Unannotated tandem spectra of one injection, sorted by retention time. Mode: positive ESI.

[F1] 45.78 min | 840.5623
mz <- c(184.027, 478.339, 623.631, 653.551, 654.637, 655.551, 656.174, 742.513, 781.665, 822.620)
intensity <- c(106, 40, 46, 96, 55, 1000, 74, 40, 138, 70)

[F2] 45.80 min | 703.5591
mz <- c(184.000, 184.982, 185.973, 685.529)
intensity <- c(1000, 338, 127, 137)

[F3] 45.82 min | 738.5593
mz <- c(184.066, 595.582, 596.478, 597.472, 679.417, 680.609, 720.552)
intensity <- c(104, 96, 126, 1000, 44, 64, 22)

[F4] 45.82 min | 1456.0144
mz <- c(678.507, 692.532, 754.513, 755.544, 778.558, 792.543, 937.506, 938.618, 961.636, 1397.038)
intensity <- c(728, 119, 92, 75, 1000, 143, 75, 105, 71, 59)

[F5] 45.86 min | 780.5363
mz <- c(184.009, 184.997, 186.003, 385.309, 396.189, 563.568, 593.487, 639.525, 721.454, 762.594)
intensity <- c(1000, 243, 82, 35, 107, 55, 50, 65, 73, 56)

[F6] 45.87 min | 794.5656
mz <- c(183.991, 339.242, 609.500, 610.207, 623.493, 653.552, 713.569, 735.515, 736.493, 776.475)
intensity <- c(793, 117, 1000, 48, 41, 37, 25, 77, 29, 39)

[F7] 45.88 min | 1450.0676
mz <- c(678.577, 679.532, 692.550, 701.598, 750.574, 772.625, 773.610, 786.762, 933.673, 1051.675)
intensity <- c(833, 773, 107, 96, 114, 768, 1000, 195, 218, 111)

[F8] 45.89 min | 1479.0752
mz <- c(678.508, 679.604, 701.545, 715.627, 778.534, 792.546, 800.681, 801.574, 961.597, 1420.099)
intensity <- c(82, 61, 538, 31, 969, 125, 75, 109, 1000, 28)

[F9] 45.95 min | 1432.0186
mz <- c(678.522, 692.597, 728.653, 754.519, 755.374, 768.576, 861.668, 937.656, 1372.997)
intensity <- c(800, 91, 27, 1000, 31, 131, 63, 54, 41)

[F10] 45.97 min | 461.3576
mz <- c(83.097, 85.057, 99.073, 140.992, 155.082, 166.966, 289.024, 303.173, 307.109, 321.132)
intensity <- c(92, 313, 324, 552, 222, 105, 511, 333, 1000, 688)

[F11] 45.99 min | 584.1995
mz <- c(237.077, 238.078, 239.074, 311.096, 312.095, 313.093)
intensity <- c(1000, 325, 578, 50, 35, 76)

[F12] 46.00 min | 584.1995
mz <- c(237.025, 238.001, 239.025, 313.024, 373.102, 535.087)
intensity <- c(159, 63, 119, 23, 49, 1000)

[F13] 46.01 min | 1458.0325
mz <- c(678.518, 679.531, 680.520, 704.591, 754.564, 778.557, 779.566, 780.537, 793.609, 794.575)
intensity <- c(493, 694, 377, 175, 180, 479, 1000, 652, 125, 106)

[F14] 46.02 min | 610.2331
mz <- c(104.106, 105.110, 124.999, 184.072, 185.075, 186.076, 221.082, 285.008, 299.059, 355.066)
intensity <- c(439, 101, 76, 1000, 226, 63, 34, 74, 31, 47)

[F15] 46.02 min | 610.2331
mz <- c(184.000, 185.073, 355.025, 533.020, 591.477, 592.477)
intensity <- c(215, 41, 207, 39, 1000, 431)

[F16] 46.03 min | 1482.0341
mz <- c(678.557, 692.534, 704.554, 718.557, 778.555, 792.691, 804.554, 818.608, 961.722, 1422.997)
intensity <- c(679, 67, 388, 62, 483, 63, 1000, 116, 57, 52)

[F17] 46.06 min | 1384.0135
mz <- c(678.524, 679.523, 680.509, 692.631, 693.563, 704.562, 705.555, 706.528, 718.522, 719.597)
intensity <- c(786, 888, 368, 117, 91, 714, 1000, 540, 96, 117)

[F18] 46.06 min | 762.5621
mz <- c(95.085, 121.100, 124.999, 135.116, 184.072, 185.076, 265.251, 339.287, 603.530, 621.541)
intensity <- c(27, 25, 31, 24, 1000, 42, 65, 150, 150, 114)

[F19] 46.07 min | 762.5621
mz <- c(184.006, 577.548, 603.543, 621.540, 704.545, 744.515)
intensity <- c(148, 39, 102, 1000, 31, 63)

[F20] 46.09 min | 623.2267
mz <- c(181.117, 184.167, 185.067, 313.389, 337.273, 340.387, 567.431, 578.524, 604.696, 605.646)
intensity <- c(210, 184, 159, 649, 184, 259, 857, 302, 806, 1000)

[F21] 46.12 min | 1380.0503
mz <- c(678.516, 679.521, 692.534, 693.583, 701.578, 702.574, 716.633, 861.561, 862.605, 1320.992)
intensity <- c(906, 708, 118, 60, 733, 747, 55, 971, 1000, 42)

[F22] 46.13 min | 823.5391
mz <- c(184.081, 293.171, 311.221, 341.244, 385.268, 496.318, 637.509, 638.531, 764.546, 805.518)
intensity <- c(120, 53, 62, 103, 286, 53, 67, 1000, 127, 212)

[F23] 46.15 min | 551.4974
mz <- c(123.049, 137.083, 183.987, 221.222, 239.121, 240.044, 495.333, 533.431, 534.388, 551.493)
intensity <- c(56, 39, 43, 72, 551, 58, 48, 83, 104, 1000)

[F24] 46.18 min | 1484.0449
mz <- c(678.532, 679.505, 704.525, 705.542, 706.539, 778.535, 779.576, 780.545, 805.623, 806.563)
intensity <- c(253, 281, 487, 742, 440, 543, 1000, 610, 488, 396)

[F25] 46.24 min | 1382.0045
mz <- c(678.574, 679.542, 692.570, 693.569, 704.553, 705.522, 718.559, 719.556, 887.599, 1323.972)
intensity <- c(905, 520, 125, 71, 1000, 575, 126, 86, 54, 55)

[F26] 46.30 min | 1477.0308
mz <- c(678.537, 679.435, 704.537, 705.682, 772.577, 773.673, 798.642, 799.590, 1200.893, 1418.053)
intensity <- c(263, 164, 1000, 138, 510, 327, 298, 664, 123, 163)

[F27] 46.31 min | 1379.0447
mz <- c(675.572, 678.509, 683.601, 692.560, 700.787, 701.585, 704.600, 715.631, 861.563, 887.592)
intensity <- c(30, 820, 32, 85, 31, 702, 40, 32, 1000, 49)

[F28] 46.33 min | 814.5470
mz <- c(184.011, 185.035, 544.337, 627.663, 628.587, 629.554, 630.406, 673.631, 782.623, 796.666)
intensity <- c(340, 37, 290, 138, 161, 1000, 30, 132, 39, 132)

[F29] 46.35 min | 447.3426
mz <- c(85.114, 99.087, 141.041, 148.961, 289.041, 307.135)
intensity <- c(160, 130, 525, 75, 1000, 158)

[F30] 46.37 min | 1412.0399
mz <- c(124.999, 184.072, 185.075, 186.076)
intensity <- c(45, 1000, 172, 101)

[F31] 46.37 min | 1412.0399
mz <- c(678.507, 704.515, 705.532, 706.526, 707.533, 708.540, 719.574, 720.506, 721.631, 734.573)
intensity <- c(219, 327, 798, 1000, 820, 257, 99, 169, 102, 231)

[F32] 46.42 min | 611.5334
mz <- c(203.110, 269.227, 270.210, 281.204, 282.299, 355.072, 356.100, 357.070, 563.090, 594.611)
intensity <- c(352, 658, 603, 408, 583, 676, 611, 1000, 317, 583)

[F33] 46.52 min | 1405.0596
mz <- c(683.622, 701.546, 702.504, 704.486, 715.578, 718.526, 807.629, 884.594, 887.538, 888.589)
intensity <- c(30, 699, 22, 824, 36, 86, 23, 23, 1000, 20)

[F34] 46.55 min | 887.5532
mz <- c(297.274, 313.254, 371.253, 627.535, 628.437, 701.639, 702.578, 704.555, 869.541)
intensity <- c(23, 30, 84, 1000, 20, 48, 542, 393, 38)

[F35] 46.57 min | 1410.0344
mz <- c(704.532, 705.518, 706.513, 718.515, 719.544, 720.540, 887.617, 888.581, 889.539, 1351.040)
intensity <- c(617, 1000, 610, 66, 145, 98, 25, 51, 38, 49)

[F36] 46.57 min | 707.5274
mz <- c(124.999, 184.072, 185.075, 186.076, 187.080)
intensity <- c(34, 1000, 350, 271, 39)

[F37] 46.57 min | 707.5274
mz <- c(183.969, 184.967, 185.977, 187.069)
intensity <- c(1000, 396, 289, 36)

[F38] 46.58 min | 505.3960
mz <- c(281.052, 282.052, 283.090, 284.040, 417.178, 418.208, 460.454, 487.538, 488.272, 496.906)
intensity <- c(594, 349, 586, 412, 380, 272, 1000, 728, 328, 223)

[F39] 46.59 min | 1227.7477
mz <- c(450.283, 524.575, 704.597, 705.599, 707.563, 807.602, 919.545, 1150.979, 1158.391, 1209.834)
intensity <- c(102, 363, 1000, 112, 164, 424, 90, 129, 118, 163)

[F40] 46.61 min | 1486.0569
mz <- c(704.523, 705.498, 706.504, 707.544, 778.625, 779.602, 780.562, 781.574, 782.562, 1426.973)
intensity <- c(612, 699, 864, 400, 195, 681, 1000, 982, 791, 161)

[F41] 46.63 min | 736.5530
mz <- c(183.997, 185.061, 186.160, 551.529, 552.214, 553.459, 556.551, 595.475, 678.578, 718.533)
intensity <- c(804, 91, 35, 931, 28, 20, 21, 1000, 97, 92)

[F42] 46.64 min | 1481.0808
mz <- c(701.628, 702.682, 703.632, 704.650, 778.699, 779.701, 780.659, 961.723, 962.725, 963.761)
intensity <- c(406, 619, 478, 318, 1000, 958, 847, 406, 912, 870)

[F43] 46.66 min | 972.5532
mz <- c(568.690, 618.754, 700.436, 744.723, 778.810, 802.385, 912.947, 942.407, 943.653, 954.691)
intensity <- c(745, 313, 268, 311, 973, 256, 381, 917, 332, 1000)

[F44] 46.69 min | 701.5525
mz <- c(184.021, 185.007, 684.626)
intensity <- c(1000, 145, 129)

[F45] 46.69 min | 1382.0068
mz <- c(677.540, 678.519, 679.471, 692.565, 704.511, 705.503, 718.575, 861.599, 887.566, 1322.920)
intensity <- c(30, 927, 30, 127, 1000, 44, 144, 71, 77, 56)

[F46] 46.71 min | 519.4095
mz <- c(97.092, 131.160, 136.144, 221.807, 233.759, 257.992, 262.250, 280.261, 281.265, 501.481)
intensity <- c(53, 50, 49, 42, 50, 47, 75, 129, 156, 1000)

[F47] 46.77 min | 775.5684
mz <- c(183.971, 184.875, 590.546, 716.496, 757.563)
intensity <- c(1000, 79, 181, 24, 161)

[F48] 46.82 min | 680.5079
mz <- c(124.999, 184.072, 185.076, 186.076)
intensity <- c(28, 1000, 283, 128)

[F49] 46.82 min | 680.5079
mz <- c(184.004, 184.956, 185.980)
intensity <- c(1000, 350, 160)

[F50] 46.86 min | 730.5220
mz <- c(183.961, 184.959, 185.985, 671.536, 712.571)
intensity <- c(1000, 268, 114, 39, 25)

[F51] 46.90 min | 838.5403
mz <- c(184.091, 651.541, 652.584, 653.558, 654.327, 697.643, 779.754, 820.613)
intensity <- c(134, 57, 154, 1000, 51, 82, 38, 70)

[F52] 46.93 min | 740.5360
mz <- c(184.046, 377.359, 571.522, 599.514, 604.547, 617.447, 681.745, 682.534, 722.540, 723.526)
intensity <- c(543, 143, 181, 1000, 59, 115, 185, 57, 411, 60)

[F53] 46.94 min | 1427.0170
mz <- c(540.545, 705.618, 721.700, 722.501, 723.612, 726.495, 748.558, 1067.357, 1075.403, 1087.632)
intensity <- c(396, 936, 752, 438, 1000, 885, 533, 389, 579, 384)

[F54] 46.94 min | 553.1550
mz <- c(123.133, 137.089, 165.161, 222.279, 237.033, 238.010, 239.171, 240.178, 504.145, 535.984)
intensity <- c(75, 81, 73, 96, 1000, 908, 976, 777, 453, 371)

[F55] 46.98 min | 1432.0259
mz <- c(704.505, 705.280, 718.543, 728.481, 742.521, 754.632, 887.544, 911.615, 1373.020)
intensity <- c(899, 34, 124, 1000, 151, 23, 55, 46, 41)

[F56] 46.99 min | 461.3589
mz <- c(83.070, 85.111, 99.095, 141.061, 149.027, 155.110, 289.126, 303.098, 307.125, 321.135)
intensity <- c(82, 314, 471, 699, 90, 521, 1000, 684, 619, 378)

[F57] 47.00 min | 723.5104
mz <- c(104.107, 124.999, 146.981, 184.072, 185.075, 186.076, 450.299, 476.308, 500.478, 540.471)
intensity <- c(35, 88, 382, 976, 242, 99, 42, 45, 82, 1000)

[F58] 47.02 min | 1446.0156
mz <- c(704.577, 717.633, 718.576, 728.600, 729.657, 742.588, 756.721, 767.786, 925.494, 1387.001)
intensity <- c(703, 55, 146, 159, 55, 1000, 146, 73, 59, 82)

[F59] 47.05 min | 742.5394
mz <- c(183.984, 198.109, 440.250, 559.513, 601.609, 618.588, 683.425, 684.529, 724.376, 725.408)
intensity <- c(1000, 44, 44, 53, 94, 46, 789, 125, 100, 37)

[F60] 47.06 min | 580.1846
mz <- c(184.051, 239.210, 240.219, 248.279, 265.213, 266.226, 267.143, 505.529, 561.492, 562.455)
intensity <- c(1000, 251, 300, 128, 395, 531, 371, 264, 155, 548)

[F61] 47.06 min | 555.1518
mz <- c(123.121, 237.032, 238.067, 239.036, 240.073, 241.217, 242.213, 506.140, 536.580, 537.953)
intensity <- c(31, 840, 1000, 947, 765, 185, 47, 657, 42, 614)

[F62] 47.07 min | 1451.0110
mz <- c(704.445, 705.560, 718.717, 722.615, 726.539, 729.722, 745.936, 746.694, 747.617, 880.378)
intensity <- c(1000, 363, 358, 353, 429, 468, 368, 790, 752, 512)

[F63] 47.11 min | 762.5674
mz <- c(184.073, 185.042, 506.292, 577.546, 582.667, 621.490, 704.542, 706.476, 707.431, 744.544)
intensity <- c(459, 35, 28, 205, 21, 1000, 716, 44, 23, 47)

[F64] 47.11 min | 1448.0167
mz <- c(704.665, 718.605, 720.572, 728.585, 743.568, 744.601, 758.516, 770.596, 1358.923, 1388.173)
intensity <- c(347, 355, 677, 560, 341, 1000, 272, 459, 180, 178)

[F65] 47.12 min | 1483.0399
mz <- c(704.554, 705.540, 718.713, 728.531, 729.543, 754.522, 755.554, 778.556, 779.558, 793.634)
intensity <- c(775, 598, 103, 166, 132, 203, 146, 836, 1000, 101)

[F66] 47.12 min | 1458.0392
mz <- c(704.525, 718.564, 728.482, 729.587, 730.521, 743.610, 754.563, 768.623, 780.561, 1399.032)
intensity <- c(790, 116, 272, 440, 341, 89, 1000, 209, 121, 93)

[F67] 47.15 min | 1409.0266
mz <- c(704.519, 705.526, 718.623, 719.542, 887.610, 888.644, 1349.916)
intensity <- c(1000, 973, 132, 112, 56, 71, 70)

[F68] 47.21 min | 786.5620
mz <- c(184.025, 601.542, 602.427, 645.501, 728.603)
intensity <- c(120, 1000, 22, 566, 112)

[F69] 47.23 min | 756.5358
mz <- c(184.029, 185.010, 186.003, 361.339, 396.234, 615.577, 697.558, 738.574)
intensity <- c(1000, 273, 116, 22, 109, 45, 36, 33)

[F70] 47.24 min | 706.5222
mz <- c(124.999, 184.072, 185.075, 186.076)
intensity <- c(27, 1000, 251, 117)

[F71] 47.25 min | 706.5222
mz <- c(183.990, 185.001, 186.007)
intensity <- c(1000, 276, 139)

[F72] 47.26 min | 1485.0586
mz <- c(704.638, 705.657, 706.696, 718.601, 730.603, 755.600, 779.562, 780.568, 781.605, 1425.945)
intensity <- c(814, 588, 206, 220, 221, 175, 264, 1000, 855, 237)

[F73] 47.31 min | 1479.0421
mz <- c(704.608, 705.615, 706.678, 719.652, 729.653, 750.399, 774.589, 775.589, 778.549, 788.676)
intensity <- c(1000, 622, 184, 181, 99, 100, 538, 697, 95, 162)

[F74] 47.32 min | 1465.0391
mz <- c(704.561, 705.618, 719.536, 730.505, 731.766, 734.642, 735.704, 736.539, 760.743, 761.734)
intensity <- c(1000, 953, 442, 308, 161, 228, 292, 206, 461, 763)

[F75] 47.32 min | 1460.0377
mz <- c(704.491, 705.610, 706.523, 719.414, 730.703, 731.646, 754.723, 755.601, 756.682, 1174.998)
intensity <- c(702, 1000, 896, 224, 327, 277, 545, 652, 485, 190)

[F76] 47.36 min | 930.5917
mz <- c(332.813, 469.395, 483.465, 484.325, 736.493, 872.674, 895.902, 898.774, 912.666, 913.873)
intensity <- c(131, 124, 252, 333, 156, 1000, 103, 121, 539, 114)

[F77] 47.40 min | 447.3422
mz <- c(85.079, 99.098, 141.068, 148.960, 288.175, 289.107, 289.826, 307.112, 429.463)
intensity <- c(153, 145, 598, 133, 35, 1000, 31, 240, 29)

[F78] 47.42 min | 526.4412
mz <- c(229.163, 229.950, 247.211, 263.203, 337.227, 337.835, 385.259, 491.436, 508.452, 509.422)
intensity <- c(1000, 24, 26, 69, 643, 22, 43, 839, 58, 475)

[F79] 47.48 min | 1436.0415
mz <- c(704.517, 705.527, 706.554, 719.561, 730.574, 731.550, 732.554, 745.569, 746.587, 1377.077)
intensity <- c(735, 836, 646, 112, 626, 1000, 744, 139, 119, 116)

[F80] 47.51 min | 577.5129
mz <- c(134.994, 137.069, 151.066, 163.171, 239.152, 247.183, 265.168, 321.227, 503.454, 577.509)
intensity <- c(55, 46, 49, 38, 254, 140, 557, 202, 103, 1000)

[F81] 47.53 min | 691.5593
mz <- c(124.999, 184.072, 185.075, 186.076)
intensity <- c(31, 1000, 278, 112)

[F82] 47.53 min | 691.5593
mz <- c(183.994, 184.948, 186.016, 522.603, 567.481, 593.557, 594.586, 632.592, 673.552, 674.417)
intensity <- c(1000, 154, 86, 103, 24, 32, 26, 29, 137, 45)

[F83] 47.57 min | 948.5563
mz <- c(283.004, 341.358, 367.159, 447.190, 651.546, 707.777, 754.556, 755.538, 890.568, 930.757)
intensity <- c(110, 113, 302, 113, 86, 91, 1000, 107, 141, 411)

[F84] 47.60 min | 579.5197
mz <- c(239.171, 240.187, 241.156, 248.238, 265.177, 266.175, 267.228, 322.211, 323.207, 505.475)
intensity <- c(357, 430, 180, 241, 535, 1000, 511, 367, 276, 304)

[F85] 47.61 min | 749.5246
mz <- c(184.056, 185.122, 364.277, 389.326, 497.319, 577.573, 608.609, 690.651, 691.557, 731.625)
intensity <- c(1000, 174, 188, 191, 153, 554, 182, 290, 884, 451)

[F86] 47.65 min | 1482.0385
mz <- c(678.516, 704.557, 728.556, 742.545, 754.560, 768.637, 778.584, 804.699, 937.682, 1422.968)
intensity <- c(53, 46, 971, 124, 1000, 124, 54, 53, 49, 64)

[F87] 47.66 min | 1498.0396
mz <- c(693.720, 742.644, 743.586, 744.562, 754.626, 755.617, 756.618, 794.650, 805.535, 806.557)
intensity <- c(284, 283, 629, 1000, 777, 785, 266, 431, 413, 430)

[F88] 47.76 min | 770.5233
mz <- c(183.988, 450.263, 468.349, 553.598, 585.540, 587.574, 711.459, 752.496, 753.432)
intensity <- c(1000, 39, 44, 22, 203, 20, 47, 838, 42)

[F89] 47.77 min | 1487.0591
mz <- c(730.553, 731.573, 732.639, 733.651, 745.552, 754.570, 755.532, 756.606, 757.601, 769.649)
intensity <- c(382, 819, 702, 314, 156, 451, 1000, 779, 354, 176)

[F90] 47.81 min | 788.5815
mz <- c(184.032, 603.562, 604.380, 647.561, 730.551, 770.514)
intensity <- c(202, 1000, 26, 121, 167, 37)

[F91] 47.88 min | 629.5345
mz <- c(203.187, 204.163, 269.264, 270.212, 271.270, 341.316, 342.289, 343.261, 344.290, 396.314)
intensity <- c(25, 34, 38, 49, 41, 544, 1000, 645, 29, 25)

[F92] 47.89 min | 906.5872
mz <- c(341.085, 354.987, 360.083, 429.178, 430.207, 578.564, 848.562, 861.982, 888.768, 889.584)
intensity <- c(389, 301, 300, 368, 254, 540, 245, 279, 1000, 310)

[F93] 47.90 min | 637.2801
mz <- c(184.091, 256.951, 313.126, 369.208, 393.042, 449.120, 450.097, 525.258, 581.252, 637.287)
intensity <- c(12, 12, 13, 27, 23, 214, 24, 24, 65, 1000)

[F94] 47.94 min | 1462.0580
mz <- c(730.529, 731.546, 732.530, 744.626, 745.578, 746.585, 913.604, 914.610, 915.650, 1402.865)
intensity <- c(572, 1000, 612, 84, 132, 76, 23, 53, 45, 65)

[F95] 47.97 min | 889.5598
mz <- c(341.332, 342.346, 343.285, 627.517, 628.568, 629.581, 630.265, 703.709, 704.591, 871.599)
intensity <- c(25, 47, 51, 207, 319, 1000, 30, 47, 616, 47)

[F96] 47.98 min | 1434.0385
mz <- c(704.546, 705.282, 718.592, 730.569, 731.480, 744.589, 887.641, 913.570, 1375.004)
intensity <- c(879, 26, 113, 1000, 24, 130, 49, 54, 60)

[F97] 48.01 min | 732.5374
mz <- c(184.057, 185.034, 186.022)
intensity <- c(1000, 278, 114)

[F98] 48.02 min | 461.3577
mz <- c(85.081, 99.073, 141.042, 148.969, 155.033, 288.280, 289.151, 303.104, 307.108, 321.157)
intensity <- c(266, 396, 702, 126, 594, 84, 1000, 990, 396, 242)

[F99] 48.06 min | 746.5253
mz <- c(184.007, 468.356, 563.529, 687.500, 728.552, 729.571)
intensity <- c(1000, 23, 42, 105, 725, 44)

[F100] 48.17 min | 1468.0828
mz <- c(730.656, 731.617, 732.721, 734.409, 735.479, 738.524, 744.620, 752.777, 921.621, 1409.206)
intensity <- c(510, 83, 64, 59, 74, 1000, 87, 103, 87, 67)

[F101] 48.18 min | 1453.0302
mz <- c(719.600, 720.578, 721.681, 731.646, 732.601, 733.546, 734.552, 915.680, 916.748, 917.649)
intensity <- c(445, 465, 552, 441, 674, 1000, 724, 276, 505, 291)

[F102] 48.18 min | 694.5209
mz <- c(124.999, 184.072, 185.075, 186.076)
intensity <- c(30, 1000, 244, 108)

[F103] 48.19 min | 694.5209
mz <- c(184.007, 184.993, 185.989, 336.170, 359.211, 570.519, 676.435)
intensity <- c(1000, 314, 125, 623, 245, 43, 163)

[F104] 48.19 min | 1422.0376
mz <- c(692.512, 706.563, 729.885, 730.546, 731.531, 744.557, 875.539, 913.684, 1362.959)
intensity <- c(858, 130, 27, 1000, 23, 138, 47, 52, 40)

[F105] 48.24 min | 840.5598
mz <- c(652.602, 653.554, 654.592, 655.569, 656.432, 742.580, 822.599)
intensity <- c(62, 372, 256, 1000, 20, 20, 33)

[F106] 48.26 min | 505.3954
mz <- c(184.141, 280.886, 282.969, 341.302, 417.241, 445.353, 446.475, 447.312, 487.255, 488.590)
intensity <- c(424, 283, 268, 176, 182, 209, 243, 260, 1000, 882)

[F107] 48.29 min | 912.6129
mz <- c(283.029, 284.999, 650.658, 651.508, 652.537, 653.570, 727.549, 854.537, 894.620, 895.574)
intensity <- c(26, 30, 98, 104, 233, 26, 1000, 191, 87, 26)

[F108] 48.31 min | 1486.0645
mz <- c(705.655, 730.572, 731.537, 732.554, 754.568, 755.588, 756.543, 780.664, 781.610, 782.544)
intensity <- c(309, 575, 775, 524, 671, 1000, 633, 180, 350, 244)

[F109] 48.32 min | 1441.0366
mz <- c(709.378, 712.638, 719.717, 720.768, 721.643, 735.557, 904.729, 905.715, 1329.592, 1406.260)
intensity <- c(107, 453, 132, 241, 1000, 295, 280, 214, 192, 91)

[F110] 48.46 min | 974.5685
mz <- c(366.344, 613.645, 627.642, 654.583, 714.651, 780.527, 787.806, 844.625, 916.671, 956.677)
intensity <- c(129, 182, 1000, 117, 154, 345, 121, 132, 312, 598)

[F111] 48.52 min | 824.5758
mz <- c(184.037, 496.347, 497.366, 498.462, 639.553, 652.567, 806.576)
intensity <- c(1000, 106, 87, 52, 131, 129, 877)

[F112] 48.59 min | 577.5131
mz <- c(123.130, 135.119, 237.254, 239.275, 247.289, 265.235, 267.205, 321.350, 341.332, 577.512)
intensity <- c(49, 55, 91, 248, 86, 444, 51, 92, 51, 1000)

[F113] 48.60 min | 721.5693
mz <- c(124.999, 184.072, 185.076, 186.076)
intensity <- c(30, 1000, 255, 101)

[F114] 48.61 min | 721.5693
mz <- c(183.959, 184.991, 185.967, 703.551)
intensity <- c(1000, 318, 128, 276)

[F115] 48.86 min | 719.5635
mz <- c(184.011, 185.002, 359.274, 362.189, 702.573)
intensity <- c(1000, 176, 23, 53, 242)

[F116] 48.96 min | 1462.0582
mz <- c(705.645, 730.625, 731.541, 732.542, 744.574, 745.621, 746.645, 757.551, 914.587, 1403.091)
intensity <- c(56, 633, 1000, 622, 79, 124, 93, 75, 58, 57)

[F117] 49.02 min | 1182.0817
mz <- c(472.333, 573.101, 600.905, 701.006, 833.624, 928.070, 1042.599, 1055.299, 1118.632, 1165.041)
intensity <- c(308, 750, 396, 712, 379, 555, 1000, 471, 217, 799)

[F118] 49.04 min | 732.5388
mz <- c(184.048, 185.031, 186.038)
intensity <- c(1000, 291, 114)

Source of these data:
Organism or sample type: Mus musculus
Method: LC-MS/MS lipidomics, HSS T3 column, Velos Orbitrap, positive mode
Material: lung
Strain: C57BL/6J
Project: Lipidomics reveals dramatic lipid compositional changes in the maturing postnatal lung
Accession: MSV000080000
